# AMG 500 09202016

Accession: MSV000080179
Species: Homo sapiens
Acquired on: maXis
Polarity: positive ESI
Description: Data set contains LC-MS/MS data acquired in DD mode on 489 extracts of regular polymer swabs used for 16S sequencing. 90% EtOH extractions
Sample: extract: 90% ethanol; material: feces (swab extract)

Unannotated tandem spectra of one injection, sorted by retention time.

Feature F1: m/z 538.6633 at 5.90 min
25-100%: [89.0978 / 133.1434 / 177.1891 / 521.6305 / 538.6641]
5-25%: [95.1250 / 283.3025 / 287.2726 / 509.5109 / 522.6340]

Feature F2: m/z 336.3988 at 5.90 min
25-100%: [224.2252 / 336.3976]
5-25%: [150.1573 / 195.1740]
0-5%: [95.1260 / 152.1738 / 178.1997 / 194.1685 / 209.2008 / 225.2299]

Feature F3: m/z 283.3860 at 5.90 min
25-100%: [81.1039 / 100.1208 / 109.1457 / 133.1590 / 135.1670 / 149.1975 / 177.1888 / 181.1706 / 185.1396 / 265.2741]

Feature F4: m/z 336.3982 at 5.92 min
25-100%: [224.2263 / 336.3991]
5-25%: [150.1573 / 152.1738 / 195.1732 / 225.2295]
0-5%: [81.1065 / 85.0987 / 125.1353 / 149.1618]

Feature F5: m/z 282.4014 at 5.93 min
25-100%: [84.1166 / 86.0987 / 95.1299 / 97.1071 / 100.1191 / 114.1379 / 128.1641 / 133.1341 / 135.1731 / 142.1823]

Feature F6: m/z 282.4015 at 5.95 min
25-100%: [81.1055 / 86.0972 / 93.1114 / 97.1062 / 100.1194 / 114.1396 / 121.1546 / 125.1506 / 135.1738 / 142.1844]

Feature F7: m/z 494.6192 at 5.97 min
25-100%: [89.0976 / 133.1436 / 177.1896]
5-25%: [80.0884 / 81.1030 / 87.0817 / 95.1265 / 102.1119 / 131.1261 / 221.2352]

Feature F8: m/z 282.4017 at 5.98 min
25-100%: [82.1058 / 85.0636 / 93.1073 / 111.1306 / 121.1500 / 123.1660 / 125.1543 / 128.1616 / 149.1977 / 252.7405]

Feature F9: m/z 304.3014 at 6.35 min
25-100%: [80.0494 / 304.3011]

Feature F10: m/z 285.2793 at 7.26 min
25-100%: [85.0998 / 117.0937 / 285.2835]
5-25%: [95.0868 / 122.1075 / 145.1215 / 159.1360 / 173.1562 / 257.2544 / 266.2193]

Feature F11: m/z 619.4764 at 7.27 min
25-100%: [171.1382 / 255.2323]
5-25%: [172.1422 / 199.1703 / 227.2000 / 256.2356]
0-5%: [257.2391]

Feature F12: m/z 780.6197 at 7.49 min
25-100%: [227.2000 / 780.6212]
5-25%: [143.1081 / 199.1675 / 228.2076 / 255.2317 / 311.2965 / 367.3595]
0-5%: [171.1392 / 283.2628]

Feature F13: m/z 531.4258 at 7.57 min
25-100%: [171.1382 / 199.1689 / 227.2005 / 255.2335]
5-25%: [200.1734 / 228.2047 / 256.2340 / 510.4873 / 511.4909 / 528.5010]

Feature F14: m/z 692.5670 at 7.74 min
25-100%: [227.2011 / 692.5666]
5-25%: [143.1073 / 311.2953 / 414.2985 / 552.5342 / 553.5355]
0-5%: [228.2029 / 255.2347 / 283.2679]

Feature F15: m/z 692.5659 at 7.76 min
25-100%: [227.2018 / 692.5671]
5-25%: [143.1084 / 228.2035 / 283.2643 / 311.2973 / 414.3055 / 552.5345 / 553.5344]
0-5%: [199.1678]

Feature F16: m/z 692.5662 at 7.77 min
25-100%: [227.2009 / 552.5333 / 692.5634]
5-25%: [199.1747 / 228.2054 / 283.2623 / 311.2968 / 312.2953 / 414.3004 / 553.5377]

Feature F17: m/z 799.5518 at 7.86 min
25-100%: [799.5544]
5-25%: [227.2019 / 255.2324 / 545.3295 / 573.3593]
0-5%: [256.2351 / 283.2681 / 546.3354 / 574.3590 / 796.6041]

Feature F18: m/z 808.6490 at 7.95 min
25-100%: [227.2006 / 808.6494]
5-25%: [171.1385 / 255.2323 / 311.2950 / 312.2997]
0-5%: [172.1413 / 228.2046 / 256.2359 / 283.2615]

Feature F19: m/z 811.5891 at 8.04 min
25-100%: [811.5902]
5-25%: [199.1694 / 309.2788 / 808.6494 / 809.6500]
0-5%: [200.1718 / 227.2015 / 310.2836 / 311.2938 / 807.6446]

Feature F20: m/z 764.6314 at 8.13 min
25-100%: [764.6306]
5-25%: [199.1720 / 227.2003 / 255.2356 / 283.2614 / 309.2813 / 310.2842]
0-5%: [228.2116 / 256.2352 / 762.6174]

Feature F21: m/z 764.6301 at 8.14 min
25-100%: [199.1734 / 227.2029 / 309.2823 / 764.6332]
5-25%: [200.1762 / 255.2376 / 281.2501 / 283.2697 / 310.2885 / 762.6105]

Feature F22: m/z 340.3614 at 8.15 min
25-100%: [340.3657]
5-25%: [97.1032 / 100.0773 / 102.0902 / 128.1045 / 153.1606 / 183.1426 / 303.3099 / 338.3447]
0-5%: [114.0937]

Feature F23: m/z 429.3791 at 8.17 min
25-100%: [165.0938 / 429.3776]
5-25%: [81.0692 / 137.0977 / 149.0977 / 163.1159 / 177.0945 / 191.1090 / 205.1261 / 219.1421]

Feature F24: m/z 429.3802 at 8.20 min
25-100%: [165.0936 / 429.3802]
5-25%: [137.0991 / 149.0987 / 163.1149 / 166.0975 / 177.0933 / 191.1088 / 205.1252 / 219.1426]

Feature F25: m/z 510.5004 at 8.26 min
25-100%: [236.2431 / 264.2753 / 492.4865 / 494.5022]
5-25%: [237.2483 / 242.2553 / 252.2740 / 270.2844 / 288.2953 / 495.5060]

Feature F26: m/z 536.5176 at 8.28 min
25-100%: [262.2599 / 518.5074]
5-25%: [236.2432 / 250.2598 / 263.2639 / 264.2749 / 280.2712 / 500.4955 / 519.5097]
0-5%: [281.2726]

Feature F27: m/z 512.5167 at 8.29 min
25-100%: [242.2531 / 270.2872 / 494.5064 / 495.5093 / 512.5182]
5-25%: [236.2456 / 252.2759 / 264.2780 / 288.2984 / 476.4931]

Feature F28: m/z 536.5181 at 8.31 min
25-100%: [262.2609 / 518.5084]
5-25%: [263.2639 / 280.2708 / 519.5109]
0-5%: [82.0666 / 250.2583 / 256.2716 / 264.2705 / 500.4995]

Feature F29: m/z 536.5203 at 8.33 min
25-100%: [262.2612 / 518.5090]
5-25%: [263.2648 / 264.2768 / 280.2739 / 500.4978 / 519.5087]
0-5%: [82.0675 / 236.2443 / 501.5049]

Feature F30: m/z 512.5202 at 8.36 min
25-100%: [270.2889 / 494.5091 / 495.5160]
5-25%: [95.0877 / 242.2564 / 252.2773 / 271.2946 / 288.2991 / 496.5204 / 512.5208]

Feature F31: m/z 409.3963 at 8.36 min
25-100%: [81.0729 / 109.1047 / 135.1205 / 137.1367 / 271.2480 / 409.3941]
5-25%: [95.0893 / 133.1054 / 191.1847 / 203.1887]

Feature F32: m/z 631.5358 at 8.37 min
25-100%: [227.2089 / 255.2413]
5-25%: [228.2126 / 256.2453]
0-5%: [95.0875 / 199.1776 / 257.2463 / 283.2744]

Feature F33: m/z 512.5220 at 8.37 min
25-100%: [270.2892 / 494.5100 / 495.5121]
5-25%: [95.0882 / 242.2563 / 252.2782 / 288.3005 / 476.4997 / 512.5223]
0-5%: [81.0721]

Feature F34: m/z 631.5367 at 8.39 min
25-100%: [227.2090 / 255.2415]
5-25%: [228.2128 / 256.2444]
0-5%: [95.0892 / 199.1771 / 229.2152 / 257.2480 / 283.2735]

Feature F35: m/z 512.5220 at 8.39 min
25-100%: [270.2898 / 494.5118 / 495.5131 / 512.5226]
5-25%: [240.2779 / 242.2574 / 252.2774 / 271.2920 / 288.2996 / 476.4981]

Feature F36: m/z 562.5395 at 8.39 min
25-100%: [264.2783 / 544.5296]
5-25%: [252.2754 / 262.2623 / 265.2827 / 282.2895 / 545.5297]
0-5%: [283.2961 / 526.5214 / 527.5190]

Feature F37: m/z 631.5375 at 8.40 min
25-100%: [227.2096 / 255.2420]
5-25%: [199.1776 / 228.2135 / 256.2451 / 283.2741]
0-5%: [200.1792 / 229.2169 / 257.2499 / 284.2795]

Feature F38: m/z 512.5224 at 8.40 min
25-100%: [270.2905 / 494.5103 / 495.5154 / 512.5237]
5-25%: [95.0891 / 242.2580 / 252.2790 / 271.2915 / 284.3033 / 288.3004]

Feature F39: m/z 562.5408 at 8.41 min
25-100%: [264.2790 / 544.5294]
5-25%: [252.2802 / 262.2623 / 265.2828 / 282.2888 / 526.5185 / 545.5330]
0-5%: [82.0674 / 263.2708]

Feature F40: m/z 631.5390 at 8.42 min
25-100%: [199.1781 / 227.2102 / 255.2423 / 283.2746]
5-25%: [200.1830 / 228.2134 / 256.2461 / 311.3053]
0-5%: [95.0894 / 171.1483]

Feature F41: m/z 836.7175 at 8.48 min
25-100%: [227.2115 / 309.2931 / 834.7025 / 836.7167]
5-25%: [228.2140 / 310.2963]
0-5%: [283.2769 / 311.3039 / 639.4729 / 833.7690]

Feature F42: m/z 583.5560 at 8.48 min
25-100%: [265.2650 / 283.2765 / 299.2717]
5-25%: [135.1230 / 149.1393 / 247.2537 / 266.2678 / 284.2797 / 300.2772 / 529.5220]

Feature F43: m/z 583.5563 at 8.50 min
25-100%: [265.2656 / 283.2774 / 299.2728]
5-25%: [97.1059 / 185.1622 / 247.2529 / 266.2693 / 284.2805 / 300.2759 / 529.5217]

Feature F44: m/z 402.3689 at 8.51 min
25-100%: [137.0665 / 402.3668]
5-25%: [136.0561 / 138.0727 / 150.0755 / 177.0990]
0-5%: [107.0522 / 109.0687 / 163.0843 / 400.4051]

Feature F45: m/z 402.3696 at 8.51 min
25-100%: [402.3684]
5-25%: [136.0577 / 137.0670 / 138.0732 / 177.1011]
0-5%: [121.0700 / 150.0739 / 178.1033 / 191.1187 / 400.3851]

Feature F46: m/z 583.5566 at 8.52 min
25-100%: [227.2128 / 265.2662 / 283.2773 / 299.2738]
5-25%: [141.1340 / 185.1631 / 247.2538 / 255.2429 / 266.2674 / 300.2789]

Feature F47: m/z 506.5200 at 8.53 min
25-100%: [250.2660 / 264.2832 / 506.5188]
5-25%: [82.0689 / 251.2701 / 252.2805 / 265.2852 / 268.2795 / 282.2930 / 488.5103]

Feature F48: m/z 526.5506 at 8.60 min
25-100%: [508.5376 / 509.5403 / 526.5505]
5-25%: [252.2831 / 256.2787 / 266.3031 / 270.2960 / 284.3111 / 302.3234 / 506.5229]

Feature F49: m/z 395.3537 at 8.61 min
25-100%: [395.3541]
5-25%: [81.0734 / 83.0905 / 125.1408]
0-5%: [83.0547 / 109.0715 / 119.0936 / 157.1095 / 241.2085 / 251.1962]

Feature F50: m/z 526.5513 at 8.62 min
25-100%: [508.5385 / 509.5425 / 526.5512]
5-25%: [242.2630 / 252.2839 / 256.2796 / 270.2946 / 284.3119 / 490.5275 / 506.5222]

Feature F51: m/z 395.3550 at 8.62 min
25-100%: [395.3543]
5-25%: [81.0746 / 83.0926 / 107.0924 / 109.0712 / 125.1396]
0-5%: [91.0589 / 95.0908 / 97.0699 / 393.3351]

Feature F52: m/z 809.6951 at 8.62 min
25-100%: [809.6951]
5-25%: [283.2812 / 311.3149]
0-5%: [199.1826 / 227.2152 / 255.2477 / 284.2823 / 312.3190 / 805.7402 / 806.7436]

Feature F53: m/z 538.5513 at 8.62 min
25-100%: [282.2958 / 520.5388 / 538.5570]
5-25%: [256.2781 / 264.2872 / 278.3015 / 284.3118 / 300.3088 / 502.5294 / 521.5424]

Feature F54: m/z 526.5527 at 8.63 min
25-100%: [508.5400 / 509.5467 / 526.5521]
5-25%: [252.2835 / 256.2784 / 270.2958 / 284.3130 / 288.3070 / 302.3238 / 490.5314]

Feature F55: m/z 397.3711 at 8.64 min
25-100%: [97.0707 / 395.3552 / 397.3707]
5-25%: [83.0893 / 109.0708 / 110.0744 / 125.1397 / 133.1140 / 255.2275 / 273.2381]

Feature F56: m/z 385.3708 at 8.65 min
25-100%: [385.3717]
5-25%: [97.0707 / 109.0720]
0-5%: [81.0755 / 83.0899 / 95.0926 / 110.0743 / 123.0886 / 367.3568 / 383.3611]

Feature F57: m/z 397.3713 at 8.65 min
25-100%: [109.0712 / 397.3716]
5-25%: [83.0904 / 97.0701 / 109.1080 / 125.1404 / 395.3543]
0-5%: [135.1251 / 219.1900 / 327.2888]

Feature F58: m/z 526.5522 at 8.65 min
25-100%: [284.3117 / 508.5410 / 509.5448 / 526.5521]
5-25%: [242.2631 / 252.2870 / 256.2803 / 266.3033 / 270.2973 / 302.3266]

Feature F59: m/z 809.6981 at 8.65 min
25-100%: [809.6979]
0-5%: [227.2140 / 283.2818 / 284.2867 / 311.3143 / 312.3192 / 805.7446 / 806.7579]

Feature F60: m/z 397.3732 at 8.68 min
25-100%: [397.3726]
5-25%: [83.0900 / 97.0698 / 109.0734 / 119.0934 / 125.1396 / 143.0919 / 213.1789 / 268.2263 / 395.3961]

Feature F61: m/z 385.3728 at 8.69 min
25-100%: [97.0710 / 109.0718 / 385.3727]
5-25%: [367.3609]
0-5%: [79.0592 / 81.0751 / 83.0543 / 95.0916 / 110.0750 / 123.0890]

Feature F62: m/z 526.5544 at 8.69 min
25-100%: [284.3149 / 508.5430 / 509.5458 / 526.5553]
5-25%: [242.2649 / 254.3019 / 266.3023 / 285.3183 / 302.3264 / 490.5308]

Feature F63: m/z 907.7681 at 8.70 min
25-100%: [227.2165 / 255.2494 / 283.2826 / 311.3163]
5-25%: [228.2199 / 256.2536 / 284.2870 / 312.3188]
0-5%: [229.2220 / 313.3245]

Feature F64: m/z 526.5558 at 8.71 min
25-100%: [284.3149 / 508.5437 / 509.5471 / 526.5557]
5-25%: [242.2652 / 266.3032 / 270.2985 / 302.3256 / 490.5318]
0-5%: [510.5490]

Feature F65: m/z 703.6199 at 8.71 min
25-100%: [227.2168 / 255.2501 / 283.2832]
5-25%: [228.2204 / 256.2530 / 284.2866]
0-5%: [95.0919 / 257.2557 / 285.2902 / 311.3154]

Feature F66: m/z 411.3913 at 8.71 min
25-100%: [109.0717 / 411.3910]
5-25%: [97.0724 / 97.1061 / 111.1232 / 313.2747 / 393.3864]
0-5%: [83.0902 / 95.0912 / 139.1608]

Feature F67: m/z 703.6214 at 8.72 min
25-100%: [227.2173 / 255.2506 / 283.2835]
5-25%: [228.2211 / 256.2529 / 284.2875]
0-5%: [199.1835 / 229.2221 / 285.2888 / 311.3181]

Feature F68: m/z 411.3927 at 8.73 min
25-100%: [97.0720 / 109.0721 / 411.3929]
5-25%: [97.1074 / 121.0731 / 133.1111 / 149.1127 / 313.2736]
0-5%: [83.0530 / 149.1429]

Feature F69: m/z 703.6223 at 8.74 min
25-100%: [227.2173 / 255.2508 / 283.2841]
5-25%: [228.2209 / 256.2536 / 284.2877]
0-5%: [199.1838 / 229.2250 / 285.2898 / 311.3168]

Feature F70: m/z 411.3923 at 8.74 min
25-100%: [97.0706 / 151.0865 / 411.3925]
5-25%: [109.0735 / 123.0900 / 149.1081 / 159.0946 / 299.2510 / 313.2757 / 409.3886]

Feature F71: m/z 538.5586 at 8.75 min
25-100%: [264.2887 / 520.5482]
5-25%: [252.2897 / 265.2924 / 282.3002 / 502.5358 / 521.5501]
0-5%: [278.3037 / 283.3053 / 490.5331]

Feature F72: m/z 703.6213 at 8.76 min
25-100%: [199.1838 / 227.2179 / 255.2502 / 283.2854 / 284.2881 / 311.3183]
5-25%: [228.2223 / 312.3180]
0-5%: [200.1866 / 256.2538]

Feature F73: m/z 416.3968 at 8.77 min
25-100%: [151.0867 / 416.3970]
5-25%: [123.0893 / 150.0792 / 152.0918 / 177.1054 / 191.1211]
0-5%: [95.0931 / 164.0950 / 414.4007]

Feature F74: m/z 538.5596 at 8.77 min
25-100%: [264.2888 / 520.5482]
5-25%: [252.2887 / 265.2921 / 282.3009 / 521.5511]
0-5%: [256.2824 / 283.3047 / 490.5360 / 502.5345]

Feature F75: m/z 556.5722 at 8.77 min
25-100%: [284.3175 / 538.5600 / 539.5635]
5-25%: [254.3051 / 266.3034 / 272.2787 / 285.3230 / 302.3313 / 520.5532 / 556.5715]

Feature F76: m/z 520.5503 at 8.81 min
25-100%: [264.2902]
5-25%: [252.2890 / 265.2940 / 282.3011 / 502.5373 / 520.5505]
0-5%: [82.0714 / 256.2859 / 283.3051 / 490.5375]

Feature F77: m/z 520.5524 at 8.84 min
25-100%: [264.2907]
5-25%: [252.2909 / 265.2939 / 282.3033 / 520.5522]
0-5%: [82.0715 / 256.2861 / 283.3055 / 490.5400 / 502.5414]

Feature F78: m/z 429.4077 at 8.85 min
25-100%: [165.1038 / 429.4084]
5-25%: [85.1079 / 137.1062 / 149.1074 / 163.1226 / 167.0858 / 177.1051 / 205.1406 / 289.2380]

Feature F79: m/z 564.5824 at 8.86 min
25-100%: [264.2910 / 546.5691]
5-25%: [252.2905 / 265.2941 / 282.3029 / 528.5585 / 547.5762]
0-5%: [516.5557 / 548.5711 / 561.5580]

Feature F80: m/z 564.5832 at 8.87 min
25-100%: [264.2917 / 546.5704]
5-25%: [252.2902 / 265.2945 / 282.3035 / 528.5596 / 547.5734]
0-5%: [82.0725 / 283.3066 / 516.5547]

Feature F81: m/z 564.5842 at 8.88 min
25-100%: [264.2923 / 546.5718]
5-25%: [252.2921 / 265.2955 / 282.3036 / 547.5755]
0-5%: [82.0718 / 262.2749 / 283.3040 / 528.5623]

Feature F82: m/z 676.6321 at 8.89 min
25-100%: [227.2213 / 255.2542 / 283.2886]
5-25%: [228.2266 / 256.2572 / 284.2926 / 311.3253 / 676.6357]
0-5%: [184.0908 / 312.3209]

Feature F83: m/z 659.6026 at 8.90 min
25-100%: [227.2212 / 255.2556 / 283.2895]
5-25%: [199.1877 / 228.2243 / 256.2577 / 284.2921 / 311.3214]
0-5%: [356.2998 / 527.4286]

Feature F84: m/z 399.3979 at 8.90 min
25-100%: [97.0738 / 109.0745 / 399.3986]
5-25%: [83.0550 / 123.0895]
0-5%: [97.1072 / 133.1133 / 145.1144 / 161.1472 / 381.3910]

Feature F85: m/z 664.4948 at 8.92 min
25-100%: [109.1126 / 120.0557 / 138.0670 / 173.1494 / 189.1825 / 213.1821 / 405.3877 / 406.3883 / 527.4382 / 528.4377]

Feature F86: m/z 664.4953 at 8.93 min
25-100%: [81.0770 / 95.0946 / 109.1123 / 120.0534 / 138.0689 / 189.1785 / 264.2935 / 405.3851 / 527.4354 / 528.4382]

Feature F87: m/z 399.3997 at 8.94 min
25-100%: [399.3996]
5-25%: [97.0735 / 109.0745]
0-5%: [79.0613 / 83.0569 / 95.0944 / 109.1120 / 123.0908 / 201.1828 / 381.3880]

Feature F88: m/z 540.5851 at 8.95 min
25-100%: [252.2939 / 264.2940 / 265.2988 / 520.5573 / 522.5721]
5-25%: [270.3040 / 282.3063 / 521.5620 / 523.5756 / 540.5841]

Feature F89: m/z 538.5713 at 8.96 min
25-100%: [252.2907 / 264.2951 / 270.3060 / 520.5581 / 522.5739]
5-25%: [265.2991 / 268.2926 / 282.3061 / 521.5585 / 538.5707]

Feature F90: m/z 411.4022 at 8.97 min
25-100%: [83.0932 / 411.4016]
5-25%: [97.0737 / 109.0741]
0-5%: [84.0979 / 97.1111 / 121.1132 / 139.1601 / 149.1451 / 275.2961]

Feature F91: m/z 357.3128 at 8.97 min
25-100%: [357.3124]
5-25%: [81.0767 / 95.0940 / 107.0960 / 109.1119 / 131.0965 / 133.1150 / 159.1330 / 221.1732 / 339.3005]

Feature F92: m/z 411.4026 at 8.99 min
25-100%: [83.0932 / 411.4032]
5-25%: [97.0737 / 109.0751]
0-5%: [81.0776 / 97.1092 / 139.1626 / 163.1283 / 275.3014 / 327.2984]

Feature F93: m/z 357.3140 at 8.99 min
25-100%: [357.3134]
5-25%: [91.0623 / 97.1131 / 105.0786 / 107.0968 / 121.1118 / 159.1310 / 183.1348 / 216.2114 / 217.2166]

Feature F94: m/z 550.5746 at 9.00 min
25-100%: [264.2956 / 532.5607]
5-25%: [252.2949 / 265.3004 / 282.3099 / 514.5502 / 533.5648]
0-5%: [82.0717 / 268.2884 / 534.5729]

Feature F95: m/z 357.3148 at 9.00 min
25-100%: [357.3127]
5-25%: [81.0791 / 93.0796 / 107.0965 / 119.0992 / 121.1164 / 133.1179 / 147.1305 / 235.1945 / 261.2235]

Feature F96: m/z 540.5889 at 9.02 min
25-100%: [264.2963 / 284.3249 / 522.5775 / 523.5790 / 540.5861]
5-25%: [252.2926 / 256.2897 / 266.3116 / 302.3341 / 520.5558]

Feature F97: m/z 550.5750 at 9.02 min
25-100%: [264.2959 / 532.5632]
5-25%: [82.0723 / 252.2935 / 265.2975 / 268.2916 / 282.3091 / 514.5490 / 533.5667 / 534.5797]

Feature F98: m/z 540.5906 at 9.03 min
25-100%: [522.5782 / 523.5818 / 540.5901]
5-25%: [256.2888 / 264.2958 / 266.3123 / 270.3069 / 284.3250 / 285.3299 / 302.3371]

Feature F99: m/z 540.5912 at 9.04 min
25-100%: [284.3247 / 522.5793 / 523.5816 / 540.5923]
5-25%: [256.2909 / 264.2957 / 266.3124 / 302.3372 / 504.5700 / 524.5850]

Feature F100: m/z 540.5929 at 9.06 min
25-100%: [284.3245 / 522.5783 / 523.5844 / 540.5917]
5-25%: [254.3128 / 256.2885 / 266.3137 / 270.3098 / 285.3285 / 302.3379]
